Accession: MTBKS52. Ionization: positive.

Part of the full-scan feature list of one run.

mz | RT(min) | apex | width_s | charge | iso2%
111.981 | 4.68 | 1.2e1 | 4 | - | -
578.161 | 4.68 | 3.1e1 | 6 | - | -
115.964 | 4.70 | 1.2e1 | 8 | - | -
127.043 | 4.70 | 1.0e1 | 6 | - | -
171.995 | 4.70 | 1.0e1 | 5 | - | -
128.955 | 4.74 | 4.5e1 | 11 | - | -
831.243 | 4.74 | 3.7e1 | 3 | - | -
760.254 | 4.74 | 6.1e0 | 4 | - | -
322.074 | 4.76 | 3.9e1 | 3 | - | -
110.019 | 4.76 | 1.3e1 | 9 | - | -
111.520 | 4.76 | 7.4e0 | 4 | - | -
625.180 | 4.77 | 4.0e1 | 5 | - | -
235.177 | 4.77 | 1.0e1 | 3 | - | -
186.962 | 4.78 | 3.2e1 | 7 | - | -
787.218 | 4.78 | 2.2e1 | 3 | - | -
596.181 | 4.79 | 4.1e1 | 5 | - | -
578.157 | 4.79 | 3.4e1 | 6 | - | -
114.971 | 4.80 | 7.1e0 | 4 | - | -
169.984 | 4.81 | 1.2e1 | 6 | - | -
147.046 | 4.83 | 5.0e1 | 4 | - | -
855.150 | 4.83 | 4.9e1 | 4 | - | -
428.074 | 4.83 | 2.9e1 | 3 | - | -
1654.329 | 4.83 | 1.9e1 | 2 | - | -
394.215 | 4.83 | 1.9e1 | 4 | - | -
159.962 | 4.83 | 1.0e1 | 9 | - | -
933.264 | 4.83 | 9.1e0 | 4 | - | -
112.959 | 4.83 | 7.1e0 | 6 | - | -
854.135 | 4.84 | 4.1e1 | 2 | - | -
195.068 | 4.84 | 1.7e1 | 4 | - | -
564.235 | 4.84 | 7.1e0 | 5 | - | -
1594.347 | 4.85 | 4.3e1 | 4 | 1 | -
803.774 | 4.85 | 3.0e1 | 3 | - | -
678.086 | 4.85 | 2.9e1 | 3 | - | -
1624.341 | 4.85 | 2.6e1 | 4 | 1 | -
209.155 | 4.85 | 2.0e1 | 3 | - | -
764.191 | 4.85 | 1.6e1 | 4 | - | -
165.059 | 4.85 | 9.1e0 | 4 | - | -
833.223 | 4.85 | 2.4e1 | 5 | - | -
817.234 | 4.85 | 1.9e1 | 4 | - | -
1565.346 | 4.86 | 4.4e1 | 4 | - | -
495.150 | 4.86 | 3.9e1 | 5 | - | -
415.070 | 4.86 | 1.1e1 | 3 | - | -
870.124 | 4.86 | 1.1e1 | 3 | - | -
649.086 | 4.87 | 3.1e1 | 5 | - | -
793.194 | 4.88 | 4.1e1 | 5 | - | -
797.681 | 4.88 | 4.1e1 | 5 | 1 | -
1596.348 | 4.88 | 2.8e1 | 4 | - | -
914.161 | 4.88 | 1.4e1 | 4 | - | -
663.315 | 4.90 | 2.0e1 | 5 | - | -
115.962 | 4.90 | 1.0e1 | 5 | - | -
525.133 | 4.90 | 1.3e1 | 5 | - | -
463.127 | 4.91 | 5.0e1 | 3 | - | -
156.963 | 4.91 | 8.0e0 | 2 | - | -
112.021 | 4.92 | 1.4e1 | 8 | - | -
641.195 | 4.92 | 1.2e1 | 3 | - | -
749.136 | 4.92 | 8.1e0 | 8 | - | -
366.210 | 4.93 | 2.7e1 | 3 | - | -
321.074 | 4.93 | 2.4e1 | 4 | - | -
653.182 | 4.93 | 8.1e0 | 4 | - | -
713.256 | 4.94 | 1.3e1 | 4 | - | -
225.082 | 4.95 | 3.4e1 | 4 | - | -
177.051 | 4.95 | 1.7e1 | 4 | - | -
251.181 | 4.95 | 7.1e0 | 3 | - | -
331.155 | 4.96 | 3.2e1 | 4 | - | -
700.188 | 4.98 | 4.2e1 | 5 | - | -
596.169 | 4.98 | 3.5e1 | 9 | - | -
115.971 | 4.98 | 1.4e1 | 7 | - | -
141.965 | 4.99 | 3.7e1 | 7 | - | -
111.983 | 4.99 | 1.8e1 | 6 | - | -
724.113 | 4.99 | 1.7e1 | 3 | - | -
757.217 | 4.99 | 1.5e1 | 4 | - | -
113.964 | 5.00 | 4.6e1 | 5 | - | -
145.929 | 5.01 | 1.0e1 | 8 | - | -
117.960 | 5.01 | 8.0e0 | 4 | - | -
739.111 | 5.02 | 7.9e0 | 3 | - | -
565.164 | 5.03 | 3.3e1 | 4 | - | -
661.182 | 5.03 | 1.8e1 | 3 | - | -
625.169 | 5.04 | 1.8e1 | 3 | - | -
141.961 | 5.05 | 4.6e1 | 20 | - | -
331.082 | 5.05 | 4.1e1 | 2 | - | -
186.962 | 5.05 | 3.6e1 | 8 | - | -
569.186 | 5.05 | 2.4e1 | 3 | - | -
131.087 | 5.05 | 1.5e1 | 3 | - | -
143.965 | 5.05 | 1.0e1 | 5 | - | -
339.075 | 5.05 | 8.1e0 | 4 | - | -
169.982 | 5.07 | 1.4e1 | 10 | - | -
114.968 | 5.07 | 9.0e0 | 3 | - | -
128.951 | 5.08 | 3.0e1 | 4 | - | -
111.978 | 5.08 | 1.7e1 | 3 | - | -
690.222 | 5.09 | 1.3e1 | 5 | - | -
113.967 | 5.12 | 5.1e1 | 16 | - | -
838.747 | 5.12 | 3.7e1 | 5 | - | -
533.179 | 5.12 | 1.2e1 | 3 | - | -
552.262 | 5.12 | 4.0e1 | 4 | - | -
159.967 | 5.12 | 1.3e1 | 4 | - | -
787.216 | 5.13 | 4.9e1 | 5 | - | -
133.103 | 5.13 | 2.9e1 | 3 | - | -
570.205 | 5.13 | 2.9e1 | 5 | - | -
424.124 | 5.13 | 2.1e1 | 4 | - | -
156.970 | 5.13 | 1.1e1 | 6 | - | -
